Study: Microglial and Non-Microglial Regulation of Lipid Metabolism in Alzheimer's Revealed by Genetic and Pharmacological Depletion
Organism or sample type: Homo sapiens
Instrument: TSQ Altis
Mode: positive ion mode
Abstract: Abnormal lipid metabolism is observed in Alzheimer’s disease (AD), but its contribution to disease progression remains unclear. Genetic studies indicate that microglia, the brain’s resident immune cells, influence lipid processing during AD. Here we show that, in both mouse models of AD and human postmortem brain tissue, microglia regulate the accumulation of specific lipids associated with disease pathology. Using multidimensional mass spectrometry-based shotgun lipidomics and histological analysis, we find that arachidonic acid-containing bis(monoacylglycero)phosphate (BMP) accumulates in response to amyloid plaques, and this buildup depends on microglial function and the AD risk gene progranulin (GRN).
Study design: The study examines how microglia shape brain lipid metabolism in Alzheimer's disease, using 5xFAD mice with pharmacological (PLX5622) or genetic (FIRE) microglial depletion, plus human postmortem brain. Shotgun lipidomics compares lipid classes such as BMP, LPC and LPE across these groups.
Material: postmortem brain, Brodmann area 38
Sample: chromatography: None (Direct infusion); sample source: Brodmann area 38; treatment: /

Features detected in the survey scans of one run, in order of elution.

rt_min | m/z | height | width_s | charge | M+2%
0.05 | 692.6 | 2.1e5 | 7 | - | -
0.05 | 649.9 | 2.1e5 | 3 | - | -
0.07 | 770.9 | 3.0e5 | 7 | - | -
0.07 | 606.6 | 2.3e5 | 6 | - | -
0.10 | 663.7 | 2.2e5 | 8 | - | -
0.11 | 800.2 | 1.7e5 | 5 | - | -
0.12 | 642.7 | 3.5e5 | 8 | - | -
0.14 | 590.8 | 4.9e5 | 7 | - | -
0.15 | 818.2 | 4.0e5 | 4 | - | -
0.16 | 540.9 | 2.1e5 | 6 | - | -
